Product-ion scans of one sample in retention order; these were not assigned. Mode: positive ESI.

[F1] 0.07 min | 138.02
120.9197:86 120.0376:85 111.0853:125 110.0814:999 95.9543:235 94.9784:191 93.8734:46 80.9889:117

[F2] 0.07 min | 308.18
253.1990:54 252.0464:999 147.0322:40 133.1219:119

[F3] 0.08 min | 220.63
206.0342:111 205.1382:455 203.0917:714 202.1667:678 193.1856:604 191.9752:632 179.1010:335 178.0812:160 176.8790:148 175.1192:67 165.1576:326 158.9850:111 153.1128:91 149.1032:297 145.1007:127 138.0367:67 132.1432:121 72.9340:999

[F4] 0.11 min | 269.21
252.7865:352 251.8961:55 251.0692:102 213.0608:999 212.0694:104 198.8971:46 198.0011:49 159.1434:60 156.9843:42 129.0051:126

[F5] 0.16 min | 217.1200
201.0728:66 199.9554:316 199.1488:59 190.0109:482 189.0642:238 176.9711:646 176.0127:610 175.0462:999 174.2168:98 161.1016:54 159.1648:47 151.0209:76 149.9646:96 148.9618:92 137.1261:59 134.9884:122 133.9818:87 109.9066:48

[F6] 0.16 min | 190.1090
173.0327:309 172.2062:47 163.0709:999 162.0555:244 160.9915:71 149.9717:888 149.0529:907 148.0571:304 145.9949:85 137.0326:51 136.1516:68 135.1029:46 134.1084:90 123.0516:150 122.1237:93 111.0451:82 108.9386:85

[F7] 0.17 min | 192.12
175.0069:709 174.1102:196 170.8386:137 165.0500:506 164.0002:367 162.9947:108 151.9697:367 150.9918:999 149.9688:767 148.9310:396 135.9875:156 125.0526:104 123.9898:131 122.0108:87 112.0560:244 110.9640:82 109.9823:447 108.9048:158

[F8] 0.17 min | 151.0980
134.0653:90 123.9560:433 123.0434:83 110.9833:999 109.9440:421 108.9925:354 83.9074:265 67.9130:187

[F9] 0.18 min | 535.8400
521.1895:201 518.2720:268 517.5715:318 516.9847:305 514.5109:246 512.4669:446 508.2123:402 505.8537:513 495.0761:320 494.2602:999 493.2927:356 492.6572:268 489.9936:352 479.4799:261 453.2198:196 451.1939:437 378.1776:202 340.0042:208

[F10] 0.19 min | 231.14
214.0610:338 213.1454:898 204.2172:259 203.0943:615 199.1056:118 191.1048:130 190.0292:999 189.0725:481 188.0473:151 187.0544:150 185.0818:127 171.0903:102 164.0392:88 162.0138:130 159.0457:156 151.0687:101 149.1306:107 136.0159:93

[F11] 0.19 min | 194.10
177.0181:330 176.0138:999 172.8200:249 167.1406:115 165.9900:505 152.9567:822 152.0035:842 151.0746:131 150.0925:86 148.9900:154 148.1835:166 134.8910:170 133.9535:76 124.9633:91 124.0496:92 120.9710:68 112.0032:61 110.0774:243

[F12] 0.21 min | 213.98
197.0741:105 196.0505:247 195.0242:60 187.0742:177 186.0131:142 185.0869:57 182.1499:60 174.0485:68 172.9563:999 172.0630:193 171.0180:65 168.0519:77 158.0887:57 154.9885:60 146.0658:44 128.0780:155

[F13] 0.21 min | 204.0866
185.9265:999 176.0494:115 167.9309:404 162.9498:66 161.9353:99 143.9609:40 138.0014:115 126.0014:665

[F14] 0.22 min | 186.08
167.9882:999 144.8749:52 143.9663:401 141.9933:73 140.0152:75 138.0340:98 127.0236:96 125.9924:338 97.9189:55

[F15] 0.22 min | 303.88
292.0989:133 286.0814:120 285.0957:154 283.2567:275 280.7505:192 262.7594:999 261.8831:58 218.8233:65

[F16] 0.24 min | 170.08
153.0949:65 151.9356:992 141.9193:99 137.9158:53 128.9847:102 127.8964:999 126.0085:64 125.0202:45 124.0102:100 113.9258:43 110.9033:153 109.9309:229 98.0503:43 81.9549:42

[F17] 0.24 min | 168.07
151.0065:45 149.9577:373 140.0011:95 137.9946:71 127.0205:49 125.9514:999 124.0120:83 97.9768:54

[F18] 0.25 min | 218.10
201.0303:90 199.8884:547 189.9617:309 186.0276:531 181.9907:55 176.8367:999 176.0146:276 175.0249:52 174.0326:59 171.9385:68 167.9432:938 139.9598:52 137.9793:212 125.9758:212

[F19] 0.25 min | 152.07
134.9020:133 133.9497:212 125.0531:86 124.1240:229 110.8709:224 109.9546:999 109.0932:41 82.9236:357 81.9462:66

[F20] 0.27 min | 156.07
138.9461:77 137.9857:539 128.0715:139 114.8802:69 113.9271:999 109.9271:183 96.8746:55 95.9981:77

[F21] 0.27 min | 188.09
176.1673:61 171.0838:143 169.9854:999 156.0512:65 152.0072:42 147.0123:136 146.0044:171 144.0434:79 142.8906:54 141.9431:123 129.0760:50 128.0160:230 125.8442:622 111.0075:69 84.0073:47 59.8969:67

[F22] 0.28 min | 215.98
200.9748:100 199.1535:85 197.9690:407 197.0730:192 188.0670:183 186.9872:81 183.8970:52 183.1437:52 174.8398:999 174.0359:166 173.0108:93 171.9815:50 171.0616:50 158.1093:53 157.0933:65 155.9521:75 132.9853:49 127.0566:60

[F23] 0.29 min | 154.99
137.9360:270 136.9929:999 133.8671:90 127.0341:455 122.9866:81 118.9830:46 112.9441:358 111.9990:85 109.9695:91 108.9407:411 94.9597:162 92.9323:68 81.0593:58 72.9806:57

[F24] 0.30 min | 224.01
207.1051:97 206.0380:689 205.0902:350 196.0876:196 195.1502:135 182.8663:999 182.0641:190 181.1379:77 178.0887:137 177.1012:189 167.9834:54 167.0878:60 165.1317:190 164.0737:131 163.0552:199 150.0798:73 124.9472:52 121.0947:52

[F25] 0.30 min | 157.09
139.8874:50 138.9658:999 128.9756:75 124.9825:43 121.0134:121 115.9378:175 114.9753:84 111.0142:161 101.0359:48 98.9647:46 96.9936:118 94.9586:62

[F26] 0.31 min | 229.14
212.0156:51 211.0314:999 201.1414:128 193.0080:95 187.8460:476 186.9558:183 186.0172:42 185.1259:61 183.9171:55 182.9838:188 181.2176:48 170.1068:85 168.9857:135 167.0983:49 159.1579:48 146.9808:256 129.0315:163 126.0461:70

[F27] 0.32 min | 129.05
111.8585:110 110.9717:999 101.9816:116 100.8989:147 96.9957:159 86.9280:247 85.9108:44 82.9256:466 68.8950:48

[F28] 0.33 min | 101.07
82.8996:999 74.0126:62 72.9492:127 59.9407:783 58.9002:215

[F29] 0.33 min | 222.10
206.9253:41 205.1123:118 203.9958:999 203.2080:41 194.0774:89 180.8449:246 180.0387:248 179.1205:103 177.8291:74 177.1808:54 176.0194:160 166.1200:48 152.1596:88 147.9724:264 130.0855:94 87.9874:72

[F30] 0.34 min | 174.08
159.1550:64 157.2009:135 156.0093:999 147.1436:63 145.9984:155 142.1079:71 138.0196:68 132.9563:522 131.8882:307 131.0204:50 130.0117:56 128.1446:107 126.0220:78 114.0871:110 99.8960:53

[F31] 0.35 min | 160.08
142.0316:999 138.1032:51 132.0071:245 118.8417:52 118.0286:212 115.8476:181 115.1402:81 113.8962:230 113.0954:103 100.0253:86 97.9301:276 73.9151:68

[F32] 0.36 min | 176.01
158.9363:260 158.0232:999 157.0010:93 149.1004:332 148.0934:789 147.0598:313 140.1042:143 136.0529:124 135.0100:530 134.1193:755 133.1280:106 132.1264:229 130.8454:95 130.0286:226 121.9594:79 118.1394:263 109.0219:198 102.0632:122

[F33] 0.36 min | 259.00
241.8710:72 241.0610:559 240.2444:219 235.7896:68 231.1141:177 230.1232:123 229.0349:187 223.0604:66 217.8988:999 217.0453:268 216.1728:111 215.0978:61 214.1339:61 213.1223:200 212.1625:57 203.1074:51 200.2145:73 173.0330:56

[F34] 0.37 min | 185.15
168.0711:78 166.9550:999 157.0526:81 149.0586:327 143.8983:270 142.9952:83 140.8909:177 140.0962:45 139.0816:139 125.0360:83 111.0196:46 97.0025:52 85.0652:43

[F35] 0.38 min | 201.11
183.9958:60 183.0059:999 173.1719:153 168.9425:56 159.8882:549 158.9501:221 157.0527:79 155.0497:97 128.8803:614 110.9649:103

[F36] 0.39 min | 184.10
166.9491:144 165.9859:710 156.0459:209 152.0797:83 142.8768:478 141.9158:999 140.9866:41 139.0218:48 138.0661:126 124.8790:106 124.0310:290 113.8495:68 112.0686:95

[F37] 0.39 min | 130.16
112.9728:334 111.9694:539 108.8648:93 103.0835:61 101.9921:356 87.9657:673 86.9437:103 85.9664:42 84.9765:65 83.8937:266 83.0467:40 73.9644:999 72.0563:101 57.0362:197

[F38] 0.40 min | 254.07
237.0611:176 236.1221:999 225.8665:123 222.1736:111 218.1768:118 212.9123:432 212.0177:250 210.9719:116 209.9593:495 209.1382:272 208.0417:357 194.1038:135 192.1474:137 179.9958:126 148.0517:513 130.1078:122 101.9950:136 88.0309:255

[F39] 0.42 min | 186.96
170.0498:102 169.0297:999 168.0554:277 163.9058:105 159.0259:313 155.0589:100 145.8475:906 145.0936:229 143.9116:384 143.0516:407 141.0610:169 128.0440:132 127.0311:359 125.9395:270 124.8726:491 114.8489:392 96.8765:329 87.9537:99

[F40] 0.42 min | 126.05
108.9427:114 107.9837:99 98.9714:49 97.9832:88 84.9969:44 83.9296:999

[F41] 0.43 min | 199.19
182.0773:99 180.9247:999 178.2121:54 170.9916:45 163.0464:195 157.8644:685 156.9839:67 155.1574:51 153.0686:119 139.9134:70 139.0047:116 97.0266:45

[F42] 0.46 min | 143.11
124.8876:999 114.9941:89 110.8899:144 101.9253:181 96.9713:242 82.9421:71

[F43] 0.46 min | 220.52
204.1278:123 202.9093:999 201.9994:932 193.0956:508 192.0992:568 191.0473:115 189.1692:120 187.9937:108 178.9240:675 177.9948:579 177.1127:157 176.0004:179 175.1447:450 174.0816:234 161.1107:216 148.0334:130 139.0872:105 136.0444:125

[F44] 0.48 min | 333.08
315.1939:999 314.0634:68 313.0005:94 311.7586:59 303.0851:76 296.9006:175 292.1716:66 290.1440:90 289.2456:102 288.1327:53 287.0036:214 273.0957:182 271.1241:132 259.0876:46 247.0066:48 245.0709:58 225.1410:77 218.0729:47

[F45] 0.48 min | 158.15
141.0696:98 140.0126:447 129.9150:96 116.8679:999 115.9382:101 114.8833:43 113.9912:118 111.9718:62 106.8934:253 102.0137:612 100.0765:43 97.9533:59 88.0329:87 56.9668:43

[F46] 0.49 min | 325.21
307.0820:190 297.0229:99 289.2461:41 269.1061:999 268.1200:230

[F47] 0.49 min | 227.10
210.0134:47 209.0229:999 199.0370:275 194.9922:78 191.0410:126 185.8872:208 185.0097:118 183.2358:71 182.2355:59 181.0990:118 171.1769:88 170.0829:59 168.0647:118 167.0002:91 166.0303:45 157.0950:50 154.8571:133 153.1198:51

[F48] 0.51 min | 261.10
244.2289:134 242.9927:999 240.2067:134 233.1014:317 232.1705:58 228.9860:65 224.9862:79 220.0055:108 218.9708:914 217.9646:123 217.1413:100 214.9823:319 203.1525:62 201.0179:168 196.9179:69 189.0447:110 179.0838:77 155.9903:79

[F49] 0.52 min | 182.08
164.9498:260 163.9739:999 154.0740:134 150.0518:221 140.8660:193 139.9684:719 139.0531:103 138.0303:122 136.0121:283 126.0366:152 123.0672:48 122.0035:115 110.0591:45 99.9335:54 98.0226:73 96.0127:43

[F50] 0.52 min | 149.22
134.0702:76 131.9966:435 131.0401:768 121.0308:999 117.0406:95 113.0229:102 109.0381:40 108.0711:426 107.0703:311 106.0018:56 103.9845:85 87.1102:151 83.0343:139 80.9640:41 55.9271:86

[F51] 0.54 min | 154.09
137.0185:130 135.9059:584 132.9364:46 125.9817:374 122.0993:73 113.0428:165 111.8612:999 111.0114:98 107.9923:66 98.0261:58 94.9007:66 83.9599:61

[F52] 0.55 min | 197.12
179.8976:202 178.9501:999 169.1049:203 161.0331:221 155.9379:178 154.9216:503 153.9854:88 153.0114:107 152.0514:87 150.9519:193 141.0874:103 137.9234:65 136.9293:132 135.0778:49 122.9371:68 111.0897:46 107.0493:52 82.9293:47

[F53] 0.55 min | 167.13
149.9834:154 149.0080:538 140.1154:101 138.9479:150 125.8736:675 124.9857:999 120.9472:76 111.0020:537 108.0220:41 107.0233:57

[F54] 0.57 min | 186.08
169.0190:61 167.9230:999 158.1449:52 155.9169:44 153.9403:53 143.9093:421 139.9029:112 137.8815:112 127.0165:112 125.9110:348

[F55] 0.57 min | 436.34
417.9236:231 416.3927:62 409.3224:57 391.4699:187 390.9313:999 376.1173:45 359.0886:40 278.9520:51 247.2809:48

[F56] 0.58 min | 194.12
178.9739:67 176.8756:296 175.9647:999 165.9728:255 164.9274:65 162.0750:58 157.9773:44 152.8906:982 151.9741:369 150.1197:95 149.0030:88 148.1004:167 137.9282:125 137.0932:114 136.0452:94 134.9546:244 133.0496:58 84.0765:53

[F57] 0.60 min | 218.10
201.1433:45 200.0249:868 190.1241:179 185.9854:604 176.9594:379 175.9499:262 174.0860:40 172.0931:100 168.0208:999 160.1743:44 158.0443:81 155.9421:41 140.0097:46 137.9590:122 126.0511:251

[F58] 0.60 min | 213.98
198.1995:81 196.1413:571 194.9640:339 186.0709:328 178.1134:60 172.8564:999 171.0335:109 169.9598:75 169.0630:92 167.9659:189 167.0539:66 158.0586:340 155.0814:73 154.1196:120 135.9022:65 128.0419:103 124.0096:68 113.9798:68

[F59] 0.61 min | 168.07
151.0258:62 149.9524:376 140.0279:103 137.9373:71 126.8960:56 125.9306:999 123.9222:67 121.9947:46 97.9265:42

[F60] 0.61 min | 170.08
153.0599:119 152.0362:999 143.1617:42 142.0066:87 128.0701:844 125.9520:46 124.0041:168 111.0322:134 110.0480:133

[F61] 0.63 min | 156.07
147.0617:42 138.9400:66 137.9097:677 127.9101:163 113.8692:999 111.0548:43 109.9110:229 95.9069:48

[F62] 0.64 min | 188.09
170.9762:186 169.9841:999 160.9602:55 159.9468:181 158.9328:50 158.1412:70 155.9255:76 146.9865:113 146.0255:147 144.0060:103 142.0168:390 129.0794:112 127.9412:230 125.8859:442 110.8610:64 110.0282:80 83.9394:134 59.9235:66

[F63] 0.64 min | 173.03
155.0048:147 131.8789:999 130.0656:41

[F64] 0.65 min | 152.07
134.9760:102 133.9840:474 124.9744:109 124.0685:271 110.8753:182 109.9752:999 108.9715:76 96.0356:70 82.8843:288

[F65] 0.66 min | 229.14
212.0992:50 210.9666:999 201.0261:157 193.1326:113 187.8790:123 186.9753:92 184.8820:50 184.1756:89 183.0823:44 172.9574:41 170.0703:72 169.1689:55 146.8743:275 141.0003:58 128.9994:224

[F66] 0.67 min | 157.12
138.9934:999 129.0064:62 124.9326:63 120.9609:99 115.9489:61 114.9528:126 113.9315:83 112.9055:49 111.9528:78 111.0642:169 96.9226:146 94.9369:49

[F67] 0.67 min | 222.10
207.1395:67 204.9292:168 204.1056:999 194.1804:185 185.9904:51 180.9242:118 180.0279:254 179.1988:69 178.1445:106 177.1156:67 176.1907:156 162.0930:131 151.1636:79 147.9799:668 129.9740:128 115.9637:89 101.9301:60 87.9536:168

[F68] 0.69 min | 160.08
151.1603:42 143.0146:60 141.9707:999 133.0874:95 132.1566:230 128.0189:165 119.1108:76 115.9941:221 114.9167:91 113.9877:190 101.0855:127 99.9753:258 97.9969:64 90.0300:47 85.9764:109 82.9453:42 76.0153:72 56.9551:41

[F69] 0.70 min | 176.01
160.9819:59 159.1046:367 157.9609:999 157.1995:59 155.0240:107 148.9254:126 148.0014:464 146.1402:70 134.9611:261 133.9772:370 133.0418:129 130.9652:83 130.0861:91 118.1332:212 116.0830:59 109.0913:103 96.9311:98 88.9072:77

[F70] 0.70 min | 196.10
179.0426:196 178.0071:999 177.1364:68 168.0778:218 163.8490:57 161.1082:63 154.9274:817 153.9205:671 152.0628:111 150.0353:258 140.0546:41 137.9575:118 137.1710:56 136.1469:291 114.0703:53

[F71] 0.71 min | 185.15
167.9352:95 166.9993:999 156.9171:80 152.8883:66 149.0230:343 143.9283:224 142.9380:118 142.1269:45 140.9315:112 139.8168:74 138.9943:165 125.0647:90 122.9173:43 109.0036:70

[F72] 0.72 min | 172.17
155.0409:499 154.0576:999 144.1411:232 130.0411:727 128.8883:46 127.0173:56 125.9228:388 115.9800:524 113.9060:105 113.0302:44 112.0273:152 109.0222:52 98.0290:48 89.9757:310 88.9373:160 87.8781:128 71.9856:55 59.9052:55

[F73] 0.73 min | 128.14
110.9672:999 109.9206:315 100.9314:153 99.9772:199 85.9561:243 83.9364:42 82.9083:161 81.9589:60 71.9187:138 58.9583:47

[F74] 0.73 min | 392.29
374.3275:999 356.8717:110 356.1181:163 350.7803:63 346.9524:204 346.2025:181 333.8333:41 332.2139:70 318.2539:121 310.2006:223 299.0612:185 296.1670:96 280.1091:937 278.7742:188 264.1187:90 166.8479:268 150.0592:422 149.0734:508

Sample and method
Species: Spheciospongia vesparium
Mass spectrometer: 7T LTQ FT Ultra, Thermo Fisher Scientific
Treatment: exhalent seawater
Material: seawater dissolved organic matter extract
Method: reverse phase LC, positive ESI, FT-ICR
Setting: near-shore hard bottom reef
Study: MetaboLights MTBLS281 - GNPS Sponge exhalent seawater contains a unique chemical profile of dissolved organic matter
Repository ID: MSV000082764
